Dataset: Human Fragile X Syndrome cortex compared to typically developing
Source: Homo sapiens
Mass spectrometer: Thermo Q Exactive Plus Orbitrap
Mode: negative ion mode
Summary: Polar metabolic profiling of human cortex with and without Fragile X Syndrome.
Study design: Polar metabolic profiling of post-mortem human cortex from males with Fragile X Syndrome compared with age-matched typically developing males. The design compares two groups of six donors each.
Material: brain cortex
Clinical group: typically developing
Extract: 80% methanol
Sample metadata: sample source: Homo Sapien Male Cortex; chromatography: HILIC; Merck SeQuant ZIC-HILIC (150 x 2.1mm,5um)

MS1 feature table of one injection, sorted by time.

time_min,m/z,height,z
1.89,258.117,6.6e4,-
1.89,227.038,5.4e4,-
1.89,385.169,3.3e4,-
1.89,528.294,3.3e4,-
1.89,554.310,3.2e4,-
1.91,202.090,1.1e5,-
1.91,177.091,9.1e4,-
1.91,199.133,9.1e4,-
1.91,215.165,6.9e4,-
1.91,137.060,6.2e4,-
1.91,221.082,5.4e4,-
1.91,851.976,4.1e4,-
1.91,288.255,3.7e4,-
1.91,135.944,3.5e4,-
1.91,314.144,3.3e4,-
1.91,197.118,3.2e4,-
1.91,494.326,3.2e4,-
1.93,155.071,2.0e5,-
1.93,227.129,1.6e5,1
1.93,113.060,9.5e4,-
1.93,153.091,8.1e4,-
1.93,469.172,6.5e4,1
1.93,125.096,5.7e4,-
1.93,217.108,5.3e4,-
1.93,167.107,3.9e4,-
1.93,369.192,3.3e4,-
1.93,145.086,3.1e4,-
1.93,353.161,3.2e5,1
1.93,223.097,5.2e4,-
1.95,141.091,1.2e5,-
1.95,99.044,1.1e5,-
1.95,127.112,5.0e4,-
1.95,301.159,4.8e4,-
1.95,110.999,4.5e4,-
1.95,199.007,4.4e4,-
1.95,270.081,4.3e4,-
1.95,374.176,4.0e4,-
1.95,165.019,3.3e4,-
1.95,311.141,3.2e4,-
1.96,328.213,3.9e4,-
1.96,343.132,3.7e4,-
1.98,185.117,1.1e5,-
1.98,303.138,1.0e5,-
1.98,225.069,7.3e4,-
1.98,285.135,5.9e4,-
1.98,279.055,3.8e4,-
1.98,539.251,3.8e4,-
1.98,576.352,4.3e4,-
1.98,225.007,3.3e4,-
1.98,230.140,3.0e4,-
2.00,277.156,1.8e5,1
2.00,318.169,9.3e4,2
2.00,225.060,8.2e4,-
2.00,213.113,6.4e4,-
2.00,215.129,4.4e4,-
2.00,289.617,3.5e4,-
2.01,381.192,7.8e4,-
2.01,246.081,7.3e4,-
2.01,525.235,7.0e4,-
2.01,343.213,3.5e4,-
2.01,578.247,3.4e4,-
2.03,735.709,3.0e5,3
2.03,78.743,2.5e5,-
2.03,78.706,2.5e5,-
2.03,159.102,1.7e5,-
2.03,107.049,1.7e5,-
2.03,745.053,1.4e5,3
2.03,241.108,1.4e5,-
2.03,631.797,1.3e5,2
2.03,246.075,1.1e5,-
2.03,538.018,8.8e4,-
2.03,632.550,8.5e4,-
2.03,169.086,8.2e4,-
2.03,541.276,5.4e4,3
2.03,369.229,5.2e4,-
2.03,383.173,5.1e4,-
2.03,275.150,4.9e4,-
2.03,321.095,4.8e4,-
2.03,197.118,4.4e4,-
2.03,313.130,4.4e4,-
2.03,257.176,4.0e4,-
2.03,346.107,3.5e4,-
2.03,283.119,3.3e4,-
2.03,290.089,3.2e5,1
2.03,632.048,2.4e5,-
2.03,699.006,2.3e5,3
2.03,228.160,1.5e5,-
2.03,625.039,1.2e5,2
2.03,624.788,1.0e5,2
2.03,550.285,8.8e4,3
2.03,637.346,8.1e4,-
2.03,283.155,7.7e4,-
2.03,515.271,7.7e4,1
2.03,269.151,6.7e4,-
2.03,635.330,6.3e4,-
2.03,329.161,4.9e4,-
2.03,399.203,4.8e4,-
2.03,538.269,4.5e4,-
2.03,623.328,3.9e4,-
2.03,311.161,3.6e4,-
2.03,357.192,3.1e4,-
2.05,79.744,2.8e5,-
2.05,427.219,2.7e5,1
2.05,829.064,2.6e5,-
2.05,273.128,2.6e5,-
2.05,304.153,2.5e5,2
2.05,609.314,2.3e5,1
2.05,723.696,2.3e5,3
2.05,157.086,2.3e5,-
2.05,805.383,2.2e5,3
2.05,214.054,2.2e5,-
2.05,615.040,2.1e5,-
2.05,263.140,1.9e5,1
2.05,471.245,1.9e5,1
2.05,214.145,1.8e5,-
2.05,207.012,1.7e5,-
2.05,177.055,1.6e5,-
2.05,173.118,1.5e5,-
2.05,201.113,1.4e5,-
2.05,175.097,1.3e5,-
2.05,315.145,1.3e5,-
2.05,199.097,1.3e5,-
2.05,581.185,1.2e5,1
2.05,185.027,1.2e5,-
2.05,145.086,1.2e5,-
2.05,819.720,1.2e5,-
2.05,243.124,1.1e5,-
2.05,189.113,1.1e5,-
2.05,287.150,1.1e5,-
2.05,183.102,1.0e5,-
2.05,272.096,9.9e4,-
2.05,261.128,9.8e4,-
2.05,273.135,9.5e4,-
2.05,628.553,9.4e4,-
2.05,317.161,9.1e4,-
2.05,255.124,9.1e4,-
2.05,127.075,8.7e4,-
2.05,133.065,8.7e4,-
2.05,113.096,8.3e4,-
2.05,257.103,7.9e4,-
2.05,264.626,7.5e4,-
2.05,331.177,7.2e4,-
2.05,245.140,7.2e4,-
2.05,740.716,7.1e4,-
2.05,301.121,7.0e4,-
2.05,628.303,7.0e4,2
2.05,271.119,6.5e4,-
2.05,139.075,6.4e4,-
2.05,267.124,6.3e4,-
2.05,315.182,6.3e4,-
2.05,225.113,6.0e4,-
2.05,120.011,5.8e4,-
2.05,149.060,5.7e4,-
2.05,485.738,5.6e4,-
2.05,197.082,5.5e4,-
2.05,235.117,5.5e4,-
2.05,250.109,5.5e4,-
2.05,231.124,5.5e4,-
2.05,297.135,5.4e4,-
2.05,328.123,5.1e4,-
2.05,259.119,5.0e4,-
2.05,431.229,5.0e4,-
2.05,330.204,5.0e4,-
2.05,301.130,4.8e4,-
2.05,385.224,4.8e4,-
2.05,624.555,4.8e4,-
2.05,263.060,4.7e4,-
2.05,345.156,4.7e4,-
2.05,259.155,4.2e4,-
2.05,226.109,4.1e4,-
2.05,300.193,4.1e4,-
2.05,255.088,3.8e4,-
2.05,359.172,3.6e4,-
2.05,269.103,3.3e4,-
2.05,826.433,3.3e4,-
2.06,383.193,3.2e5,1
2.06,647.317,2.5e5,3
2.06,227.140,1.7e5,-
2.06,618.051,1.7e5,2
2.06,617.800,1.5e5,2
2.06,558.261,1.1e5,-
2.06,637.973,1.1e5,3
2.06,393.193,1.0e5,1
2.06,261.135,9.2e4,-
2.06,299.150,8.8e4,-
2.06,379.177,8.3e4,-
2.06,301.166,7.5e4,-
2.06,558.010,7.5e4,2
2.06,243.135,7.1e4,-
2.06,637.177,7.0e4,1
2.06,495.102,7.0e4,-
2.06,257.140,6.9e4,-
2.06,273.146,5.8e4,-
2.06,369.156,5.5e4,-
2.06,417.214,5.0e4,-
2.06,485.487,5.0e4,-
2.06,538.520,4.8e4,-
2.06,551.219,4.7e4,-
2.06,247.047,4.6e4,-
2.06,407.281,4.6e4,-
2.06,551.003,4.5e4,-
2.06,401.219,4.4e4,-
2.06,610.539,4.3e4,-
2.06,330.138,4.3e4,-
2.06,327.145,4.0e4,-
2.06,331.141,3.9e4,-
2.06,397.187,3.9e4,-
2.06,555.315,3.9e4,-
2.06,627.376,3.6e4,-
2.06,373.187,3.6e4,-
2.06,271.156,3.3e4,-
2.06,397.246,3.2e4,-
2.06,613.360,3.1e4,-
2.06,525.271,3.1e4,-
2.06,355.177,3.0e4,-
2.07,339.166,2.3e5,-
2.07,215.092,1.4e5,-
2.07,311.666,9.5e4,-
2.07,79.781,9.5e4,-
2.07,140.107,8.9e4,-
2.07,170.064,8.8e4,-
2.07,432.182,7.9e4,-
2.07,275.105,7.6e4,-
2.07,303.146,7.2e4,-
2.07,227.092,6.9e4,-
2.07,158.118,6.2e4,-
2.07,247.112,6.1e4,-
2.07,295.140,6.1e4,-
2.07,484.278,5.6e4,-
2.07,138.055,5.1e4,-
2.07,302.042,5.1e4,-
2.07,306.077,4.7e4,-
2.07,479.302,4.6e4,-
2.07,359.111,4.6e4,-
2.07,344.118,4.2e4,-
2.07,379.777,4.1e4,-
2.07,291.146,3.8e4,-
2.07,289.062,3.4e4,-
2.07,231.087,3.4e4,-
2.07,243.087,3.3e4,-
2.07,286.178,3.3e4,-
2.07,287.114,3.3e4,-
2.08,624.339,5.0e4,-
2.08,490.177,4.2e4,-
2.08,309.102,3.4e4,-
2.08,541.266,3.4e4,-
2.08,551.253,3.1e4,-
2.10,182.045,1.6e5,-
2.10,201.076,6.7e4,-
2.10,570.169,3.9e4,-
2.10,241.119,1.2e5,-
2.12,145.051,2.0e5,-
2.12,131.035,1.3e5,-
2.12,105.045,1.1e5,-
2.12,186.078,8.8e4,-
2.12,175.062,7.0e4,-
2.12,198.078,6.4e4,-
2.12,293.151,4.8e4,1
2.12,144.110,4.3e4,-
2.12,149.046,3.9e4,-
2.12,146.035,3.8e4,-
2.15,91.029,1.7e5,-
2.15,121.051,1.2e5,-
2.15,118.040,1.2e5,-
2.15,136.051,1.0e5,-
2.15,147.067,9.8e4,-
2.15,162.066,7.6e4,-
2.15,144.056,6.2e4,-
2.15,146.071,6.1e4,-
2.15,189.078,5.9e4,-
2.15,135.055,4.2e4,-
2.15,210.078,3.6e4,-
2.15,202.073,3.3e4,-
2.15,213.149,3.0e4,-
2.17,118.903,3.1e5,-
2.17,120.900,1.1e5,-
2.17,215.140,7.8e4,-
2.17,140.071,3.6e4,-
2.20,116.906,3.3e5,-
2.20,135.044,4.7e4,-
2.20,203.092,4.2e4,-
2.20,94.992,3.2e4,-
2.22,91.029,9.6e4,-
2.22,299.046,4.2e4,-
2.22,216.089,3.7e4,-
2.24,199.007,8.0e4,-
2.24,148.043,4.5e4,-
2.24,258.044,3.8e4,-
2.24,215.959,3.7e4,-
2.24,942.486,3.6e4,2
2.24,133.991,3.6e4,-
2.25,373.114,5.3e4,-
2.27,213.963,3.7e5,-
2.27,156.066,3.0e4,-
2.32,203.001,2.7e5,-
2.32,196.010,7.0e4,-
2.32,772.936,4.2e4,-
2.34,83.024,3.4e5,-
2.34,90.008,2.3e5,-
2.34,82.028,2.0e5,-
2.34,134.006,1.8e5,-
2.34,136.051,1.1e5,-
2.34,187.061,1.1e5,-
2.34,189.077,6.3e4,-
2.34,114.018,5.7e4,-
2.34,86.023,5.5e4,-
2.34,96.055,4.0e4,-
2.34,103.502,3.5e4,-
2.34,125.035,3.4e4,-
2.34,214.967,3.2e4,-
2.34,103.557,3.1e4,-
2.39,125.060,5.3e4,-
2.39,79.956,4.6e4,-
2.39,123.901,4.3e4,-
2.41,101.060,1.9e5,-
2.41,151.039,7.9e4,-
2.41,162.055,4.0e4,-
2.41,160.043,3.2e4,-
2.41,91.039,3.2e4,-
2.44,99.019,5.9e4,-
2.44,173.990,5.6e4,-
2.44,74.989,4.2e4,-
2.44,554.146,3.0e4,-
2.46,131.070,1.5e5,-
2.46,189.095,7.1e4,-
2.46,204.913,3.1e4,-
2.49,116.070,2.6e5,-
2.49,150.055,1.5e5,-
2.49,138.019,7.8e4,-
2.51,135.944,4.7e4,-
2.51,162.957,3.4e4,-
2.54,136.050,1.3e5,-
2.54,264.107,7.3e4,-
2.54,158.046,4.1e4,-
2.54,123.019,3.4e4,-
2.54,108.038,3.1e4,-
2.56,143.107,2.4e5,-
2.56,120.056,1.6e5,-
2.56,130.040,1.5e5,-
2.56,148.043,1.3e5,-
2.56,180.033,3.8e4,-
2.56,202.073,3.8e4,-
2.58,116.070,2.3e5,-
2.58,247.028,3.3e4,-
2.58,709.688,3.0e4,-
2.61,380.147,6.9e4,-
2.63,118.040,1.9e5,-
2.63,136.051,1.1e5,-
2.63,147.067,1.1e5,-
2.63,81.044,1.0e5,-
2.63,175.062,8.7e4,-
2.63,149.046,7.2e4,-
2.63,160.051,5.6e4,-
2.63,108.055,5.4e4,-
2.63,200.093,4.5e4,-
2.63,133.059,4.2e4,-
2.63,161.082,3.7e4,-
2.63,152.046,3.6e4,-
2.64,228.089,3.3e4,-
2.66,131.035,1.7e5,-
2.66,173.046,6.6e4,-
2.66,213.089,5.1e4,-
2.66,119.060,4.2e4,-
2.68,316.151,3.1e4,-
2.71,148.039,5.8e4,-
2.71,96.008,4.3e4,-
2.71,119.024,4.3e4,-
2.75,101.060,2.4e5,-
2.75,144.110,3.0e4,-
2.80,91.029,3.3e5,-
2.80,120.056,2.9e5,-
2.80,121.040,2.3e5,-
2.80,148.051,2.2e5,-
2.80,130.040,2.2e5,-
2.80,134.035,2.1e5,-
2.80,105.045,2.0e5,-
2.80,163.062,1.9e5,-
2.80,121.051,1.8e5,-
2.80,92.024,1.8e5,-
2.80,157.051,1.7e5,-
2.80,136.051,1.6e5,-
2.80,122.035,1.6e5,-
2.80,150.066,1.6e5,-
2.80,133.051,1.5e5,-
2.80,82.040,1.4e5,-
2.80,186.078,1.3e5,-
2.80,162.066,1.3e5,-
2.80,124.050,1.3e5,-
2.80,107.024,1.2e5,-
2.80,144.056,1.1e5,-
2.80,110.035,1.1e5,-
2.80,177.077,9.9e4,-
2.80,138.066,8.9e4,-
2.80,198.078,8.4e4,-
2.80,95.024,8.3e4,-
2.80,161.045,6.6e4,-
2.80,116.024,6.6e4,-
2.80,108.055,6.5e4,-
2.80,133.040,6.5e4,-
2.80,146.035,6.1e4,-
